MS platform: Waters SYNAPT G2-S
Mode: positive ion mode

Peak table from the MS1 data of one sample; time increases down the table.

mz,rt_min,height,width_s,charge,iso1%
221.082,19.28,4.4e2,12,-,-
357.063,19.28,4.0e2,34,-,-
333.052,19.28,3.6e2,13,-,-
329.100,19.28,3.2e2,28,-,-
710.196,19.28,3.0e2,5,-,-
157.972,19.30,5.5e2,38,-,-
335.137,19.30,3.5e2,21,-,-
135.079,19.30,3.0e2,11,-,-
287.088,19.32,5.6e2,47,-,-
571.591,19.32,3.7e2,78,-,-
472.444,19.33,5.5e2,40,-,-
261.073,19.33,4.6e2,20,-,-
266.115,19.33,4.2e2,107,-,-
389.090,19.33,4.2e2,33,-,-
373.116,19.33,3.5e2,40,-,-
489.313,19.33,3.5e2,10,-,-
577.363,19.33,3.0e2,101,-,-
804.235,19.33,2.9e2,14,-,-
363.367,19.35,4.9e2,31,-,-
294.169,19.35,3.9e2,52,-,-
544.164,19.35,3.7e2,69,-,-
214.250,19.35,3.6e2,21,-,-
332.350,19.35,3.4e2,17,-,-
658.501,19.38,4.3e2,18,-,-
373.180,19.38,4.0e2,28,-,-
430.156,19.38,3.0e2,34,-,-
294.139,19.38,3.0e2,10,-,-
346.305,19.38,2.8e2,8,-,-
637.295,19.40,5.0e2,64,-,-
552.626,19.40,4.4e2,26,-,-
644.484,19.40,3.3e2,16,-,-
162.089,19.40,3.2e2,14,-,-
379.136,19.40,3.0e2,9,-,-
710.196,19.40,2.9e2,24,-,-
332.301,19.41,3.8e2,12,-,-
415.147,19.41,3.2e2,37,-,-
474.129,19.43,3.5e2,25,-,-
343.011,19.43,3.2e2,21,-,-
533.338,19.43,3.2e2,34,-,-
354.280,19.43,2.9e2,9,-,-
429.083,19.45,5.4e2,14,-,-
631.110,19.45,4.4e2,11,-,-
253.223,19.45,4.3e2,19,-,-
457.154,19.45,4.2e2,50,-,-
351.150,19.45,4.1e2,22,-,-
352.210,19.45,3.2e2,85,-,-
373.066,19.45,3.1e2,32,-,-
132.100,19.46,4.0e2,27,-,-
504.098,19.46,3.2e2,54,-,-
420.236,19.48,4.4e2,39,-,-
336.148,19.48,4.4e2,24,-,-
333.055,19.48,3.6e2,16,-,-
207.029,19.48,3.3e2,28,-,-
526.423,19.48,3.1e2,55,-,-
725.215,19.50,4.5e2,14,-,-
837.216,19.50,4.4e2,5,-,-
400.978,19.50,4.2e2,26,-,-
529.509,19.50,3.8e2,47,-,-
152.068,19.50,3.6e2,30,-,-
326.961,19.52,4.5e2,60,-,-
494.194,19.52,4.2e2,30,-,-
751.224,19.52,3.1e2,17,-,-
407.184,19.53,4.9e2,20,-,-
613.183,19.53,4.4e2,7,-,-
311.166,19.53,3.6e2,13,-,-
415.150,19.53,3.2e2,16,-,-
232.094,19.53,3.2e2,41,-,-
283.044,19.53,2.9e2,14,-,-
280.114,19.55,4.6e2,21,-,-
363.304,19.55,3.0e2,28,-,-
165.111,19.55,2.9e2,27,-,-
418.237,19.57,4.6e2,61,-,-
556.430,19.57,4.2e2,13,-,-
261.126,19.57,3.5e2,8,-,-
430.149,19.57,3.1e2,13,-,-
297.042,19.57,2.9e2,13,-,-
539.157,19.58,4.7e2,38,-,-
266.997,19.58,4.3e2,7,-,-
783.140,19.58,3.0e2,15,-,-
802.245,19.60,5.9e2,9,-,-
209.169,19.60,4.1e2,112,-,-
417.028,19.60,3.8e2,60,-,-
329.102,19.60,3.5e2,4,-,-
726.218,19.60,3.4e2,17,-,-
152.105,19.60,3.0e2,17,-,-
453.202,19.60,2.9e2,29,-,-
330.093,19.62,5.4e2,59,-,-
303.062,19.62,5.1e2,13,-,-
377.091,19.62,3.5e2,6,-,-
304.080,19.62,3.5e2,30,-,-
401.260,19.62,3.0e2,16,-,-
310.163,19.65,4.2e2,39,-,-
681.478,19.65,3.0e2,18,-,-
178.132,19.65,2.9e2,13,-,-
129.101,19.65,2.8e2,19,-,-
172.092,19.66,3.7e2,15,-,-
403.101,19.70,5.5e2,12,-,-
212.232,19.70,5.0e2,10,-,-
391.203,19.72,3.7e2,17,-,-
346.342,19.73,3.3e2,51,-,-
782.143,19.77,4.9e2,37,-,-
357.061,19.77,4.2e2,16,-,-
212.235,19.77,3.9e2,12,-,-
354.280,19.77,3.0e2,27,-,-
376.098,19.77,3.0e2,12,-,-
224.087,19.82,5.4e2,9,-,-
533.336,19.82,3.3e2,32,-,-
214.250,19.82,3.3e2,19,-,-
207.029,19.84,4.5e2,12,-,-
336.149,19.84,3.4e2,9,-,-
372.085,19.85,3.2e2,7,-,-
763.209,19.87,5.9e2,20,1,43
144.100,19.87,5.3e2,6,-,-
363.305,19.87,2.9e2,17,-,-
232.093,19.89,3.1e2,16,-,-
494.193,19.92,4.6e2,23,-,-
344.110,19.92,4.5e2,7,-,-
440.172,19.92,4.0e2,10,-,-
473.130,19.92,3.9e2,10,-,-
423.470,19.92,3.2e2,17,-,-
419.118,19.92,2.8e2,18,-,-
318.072,19.93,5.0e2,12,-,-
659.472,19.93,3.6e2,8,-,-
139.121,19.93,3.1e2,59,-,-
417.103,19.93,2.9e2,10,-,-
283.045,19.95,4.3e2,16,-,-
400.979,19.95,3.6e2,13,-,-
313.154,19.95,3.0e2,20,-,-
361.027,19.95,3.0e2,11,-,-
324.179,19.95,2.8e2,10,-,-
803.237,19.97,4.8e2,11,-,-
708.124,19.97,4.2e2,29,-,-
666.574,19.97,3.6e2,8,-,-
751.227,19.97,3.1e2,24,-,-
429.235,19.97,2.9e2,24,-,-
330.093,19.98,4.3e2,29,-,-
424.196,19.98,4.2e2,29,-,-
424.162,19.98,3.3e2,10,-,-
659.969,19.98,3.0e2,9,-,-
415.147,19.98,2.9e2,10,-,-
631.103,20.00,4.8e2,18,-,-
210.050,20.00,3.0e2,12,-,-
377.092,20.02,3.8e2,21,-,-
530.526,20.02,3.3e2,13,-,-
368.176,20.02,3.0e2,13,-,-
135.078,20.02,3.0e2,52,-,-
522.588,20.04,5.9e2,9,1,29
261.128,20.04,3.7e2,9,-,-
372.088,20.04,3.4e2,29,-,-
542.559,20.05,4.3e2,8,-,-
417.120,20.05,3.7e2,14,-,-
570.447,20.05,3.1e2,6,-,-
335.337,20.07,5.1e2,19,-,-
763.196,20.07,4.2e2,7,-,-
333.054,20.07,3.3e2,10,-,-
639.268,20.07,3.2e2,15,-,-
207.030,20.09,3.6e2,31,-,-
357.062,20.09,3.6e2,38,-,-
379.131,20.09,3.3e2,7,-,-
407.182,20.10,4.4e2,12,-,-
430.154,20.10,3.3e2,17,-,-
266.997,20.10,2.9e2,32,-,-
303.061,20.12,6.0e2,14,-,-
803.228,20.12,3.8e2,15,-,-
474.130,20.12,3.3e2,14,-,-
417.028,20.12,2.8e2,25,-,-
430.085,20.14,3.6e2,20,-,-
489.310,20.14,3.6e2,47,-,-
365.153,20.14,3.4e2,12,-,-
391.204,20.14,3.1e2,13,-,-
782.129,20.16,4.1e2,11,-,-
504.102,20.16,3.6e2,26,-,-
275.101,20.18,6.0e2,11,-,-
474.459,20.18,5.3e2,24,-,-
335.136,20.18,4.1e2,17,-,-
342.015,20.18,3.6e2,13,-,-
512.408,20.18,3.4e2,67,-,-
266.117,20.18,3.4e2,10,-,-
124.963,20.18,3.2e2,55,-,-
172.092,20.20,3.3e2,24,-,-
468.382,20.22,3.6e2,16,-,-
283.044,20.22,3.0e2,22,-,-
181.168,20.24,5.7e2,25,-,-
348.321,20.24,5.1e2,41,-,-
403.091,20.25,4.4e2,13,-,-
332.303,20.27,5.1e2,29,-,-
529.508,20.27,3.0e2,19,-,-
306.301,20.29,3.7e2,49,-,-
416.031,20.29,3.4e2,6,-,-
226.179,20.30,5.8e2,22,-,-
280.113,20.30,5.4e2,6,-,-
472.443,20.30,4.8e2,32,-,-
512.409,20.30,3.6e2,12,-,-
492.177,20.30,3.0e2,20,-,-
278.094,20.30,2.8e2,7,-,-
782.140,20.32,5.5e2,30,-,-
363.370,20.32,3.7e2,8,-,-
304.080,20.34,3.1e2,16,-,-
233.075,20.34,3.0e2,17,-,-
489.049,20.34,3.0e2,46,-,-
357.066,20.36,4.5e2,18,-,-
764.208,20.36,3.4e2,12,-,-
312.358,20.37,5.3e2,37,-,-
127.074,20.37,4.3e2,16,-,-
152.069,20.37,3.3e2,15,-,-
294.169,20.39,4.7e2,19,-,-
342.013,20.39,3.2e2,32,-,-
336.148,20.41,4.7e2,12,-,-
360.331,20.41,4.3e2,22,-,-
313.154,20.41,4.3e2,8,-,-
544.164,20.41,3.7e2,46,-,-
210.050,20.41,3.4e2,31,-,-
373.117,20.41,3.2e2,9,-,-
407.186,20.42,4.6e2,10,-,-
374.371,20.42,3.6e2,9,-,-
242.279,20.45,3.6e2,18,-,-
710.197,20.45,2.8e2,9,-,-
230.136,20.47,4.1e2,35,-,-
408.357,20.49,5.4e2,11,-,-
130.158,20.49,3.8e2,16,-,-
446.122,20.49,3.8e2,10,-,-
725.220,20.49,3.8e2,51,-,-
416.030,20.49,3.0e2,27,-,-
665.565,20.50,4.5e2,8,-,-
275.044,20.50,3.4e2,37,-,-
224.088,20.52,4.2e2,16,-,-
240.060,20.52,2.9e2,16,-,-
782.136,20.54,5.4e2,15,-,-
500.475,20.54,4.8e2,23,-,-
178.870,20.54,3.9e2,10,-,-
360.384,20.54,3.3e2,8,-,-
637.460,20.54,3.2e2,10,-,-
751.228,20.54,2.9e2,10,-,-
329.100,20.56,2.9e2,32,-,-
445.285,20.56,2.9e2,12,-,-
361.065,20.57,5.0e2,25,-,-
327.379,20.57,3.2e2,17,-,-
275.101,20.59,5.5e2,17,-,-
356.066,20.59,5.4e2,18,-,-
763.216,20.59,5.1e2,9,-,-
212.235,20.59,4.6e2,5,-,-
783.137,20.59,4.4e2,19,-,-
494.193,20.59,4.4e2,37,-,-
261.075,20.59,3.3e2,19,-,-
417.028,20.59,3.3e2,20,-,-
409.176,20.59,3.0e2,64,-,-
277.113,20.61,3.0e2,18,-,-
404.089,20.62,4.1e2,6,-,-
403.105,20.62,3.8e2,8,-,-
277.101,20.62,3.7e2,79,-,-
666.577,20.62,3.5e2,53,-,-
539.156,20.64,3.6e2,23,-,-
488.503,20.66,5.0e2,33,-,-
531.525,20.66,3.7e2,35,-,-
726.220,20.66,3.4e2,23,-,-
418.237,20.68,5.1e2,23,-,-
321.126,20.68,4.0e2,34,-,-
691.586,20.68,3.4e2,13,-,-
512.404,20.68,2.9e2,10,-,-
310.197,20.68,2.8e2,17,-,-
407.185,20.69,3.7e2,15,-,-
351.150,20.69,3.6e2,21,-,-
389.088,20.69,3.3e2,39,-,-
764.209,20.69,2.9e2,15,-,-
708.118,20.72,4.2e2,38,-,-
500.479,20.72,3.2e2,7,-,-
360.122,20.72,3.0e2,13,-,-
681.567,20.72,3.0e2,23,-,-
725.219,20.72,2.9e2,28,-,-
266.996,20.74,3.6e2,17,-,-
474.460,20.76,5.3e2,18,-,-
658.501,20.76,3.3e2,56,-,-
199.178,20.77,4.4e2,16,-,-
318.075,20.79,3.9e2,10,-,-
221.082,20.79,3.6e2,39,-,-
178.131,20.79,2.9e2,25,-,-
343.011,20.79,2.8e2,26,-,-
482.398,20.81,3.1e2,9,-,-
408.356,20.82,3.5e2,15,-,-
277.046,20.84,3.3e2,20,-,-
424.195,20.86,3.4e2,47,-,-
637.297,20.86,3.3e2,33,-,-
286.305,20.86,2.9e2,6,-,-
172.092,20.86,2.9e2,19,-,-
516.529,20.88,4.9e2,11,-,-
663.443,20.88,3.5e2,52,-,-
363.306,20.88,3.1e2,9,-,-
780.149,20.89,5.0e2,7,-,-
242.281,20.89,4.4e2,13,-,-
416.033,20.89,4.1e2,9,-,-
284.988,20.91,3.5e2,9,-,-
708.123,20.93,3.5e2,14,-,-
659.471,20.94,4.2e2,4,-,-
441.163,20.94,3.1e2,5,-,-
783.141,20.96,3.1e2,14,-,-
335.336,20.99,4.4e2,51,-,-
614.474,20.99,3.0e2,36,-,-
178.871,21.01,3.1e2,14,-,-
365.151,21.04,3.4e2,30,-,-
664.444,21.04,3.0e2,15,-,-
360.331,21.06,3.3e2,31,-,-
403.092,21.08,4.5e2,11,-,-
681.566,21.08,2.9e2,20,-,-
363.370,21.09,3.7e2,8,-,-
363.367,21.11,5.6e2,15,-,-
327.377,21.11,4.0e2,20,-,-
294.168,21.11,3.9e2,22,-,-
294.140,21.11,3.1e2,12,-,-
321.125,21.11,3.0e2,11,-,-
326.960,21.13,4.1e2,13,-,-
288.083,21.14,5.8e2,22,-,-
664.451,21.14,3.3e2,9,-,-
783.136,21.16,3.9e2,27,-,-
361.067,21.18,5.3e2,7,-,-
526.422,21.18,3.4e2,24,-,-
751.223,21.18,3.3e2,32,-,-
539.156,21.18,3.2e2,15,-,-
224.088,21.18,3.1e2,60,-,-
278.095,21.20,4.5e2,9,-,-
139.121,21.20,3.3e2,51,-,-
666.576,21.20,3.3e2,12,-,-
803.240,21.20,3.2e2,7,-,-
240.229,21.21,4.9e2,9,-,-
533.336,21.21,3.0e2,28,-,-
360.082,21.26,5.6e2,71,-,-
725.506,21.26,3.9e2,12,-,-
408.357,21.26,3.7e2,31,-,-
192.136,21.28,4.2e2,17,-,-
512.408,21.28,3.2e2,35,-,-
277.115,21.28,3.1e2,10,-,-
445.283,21.28,3.0e2,16,-,-
199.178,21.28,3.0e2,6,-,-
631.103,21.29,5.4e2,13,-,-
310.163,21.29,4.2e2,39,-,-
351.111,21.31,4.7e2,28,-,-
504.100,21.31,4.6e2,12,-,-
387.126,21.31,3.4e2,11,-,-
374.337,21.31,3.1e2,4,-,-
261.127,21.31,2.8e2,18,-,-
375.209,21.33,3.2e2,53,-,-
313.158,21.33,3.0e2,25,-,-
363.306,21.33,2.9e2,23,-,-
416.029,21.34,4.2e2,20,-,-
663.443,21.34,3.3e2,39,-,-
252.120,21.34,3.0e2,7,-,-
345.150,21.34,2.9e2,10,-,-
658.500,21.36,3.6e2,33,-,-
321.126,21.36,3.3e2,59,-,-
353.127,21.36,3.3e2,11,-,-
644.483,21.36,3.1e2,19,-,-
266.116,21.36,3.1e2,12,-,-
710.196,21.36,3.1e2,27,-,-
210.050,21.36,2.8e2,8,-,-
242.280,21.38,3.2e2,21,-,-
457.154,21.38,3.1e2,27,-,-
424.194,21.40,5.3e2,13,-,-
335.336,21.40,4.6e2,16,-,-
725.218,21.40,4.2e2,18,-,-
649.419,21.40,3.9e2,8,-,-
365.106,21.40,3.9e2,44,-,-
389.088,21.41,4.3e2,27,-,-
407.176,21.41,4.1e2,16,-,-
152.068,21.41,2.9e2,28,-,-
282.048,21.43,4.5e2,23,-,-
403.103,21.43,3.7e2,5,-,-
332.303,21.43,3.3e2,9,-,-
372.090,21.43,3.1e2,14,-,-
637.297,21.45,4.1e2,15,-,-
266.113,21.45,3.0e2,6,-,-
404.089,21.45,3.0e2,40,-,-
503.328,21.45,2.9e2,29,-,-
377.091,21.46,4.2e2,11,-,-
352.109,21.48,3.9e2,6,-,-
489.311,21.48,3.2e2,27,-,-
354.279,21.48,3.1e2,18,-,-
310.197,21.50,3.3e2,18,-,-
621.388,21.50,3.2e2,14,-,-
639.269,21.53,3.8e2,47,-,-
519.130,21.53,3.7e2,94,-,-
277.113,21.53,3.0e2,8,-,-
417.119,21.53,2.9e2,8,-,-
318.073,21.54,5.8e2,6,-,-
494.192,21.54,4.8e2,24,-,-
420.235,21.54,4.4e2,34,-,-
539.153,21.54,4.1e2,16,-,-
214.250,21.54,3.5e2,33,-,-
408.358,21.54,3.3e2,19,-,-
163.073,21.56,4.8e2,17,-,-
751.216,21.56,4.2e2,6,-,-
346.341,21.56,3.8e2,19,-,-
424.194,21.56,3.3e2,20,-,-
803.234,21.58,5.5e2,14,-,-
353.124,21.58,3.1e2,16,-,-
366.404,21.60,5.8e2,16,-,-
335.337,21.60,5.3e2,12,-,-
708.121,21.60,4.9e2,28,-,-
401.259,21.60,3.4e2,15,-,-
424.200,21.60,3.2e2,12,-,-
275.095,21.61,4.9e2,11,-,-
170.127,21.61,3.6e2,10,-,-
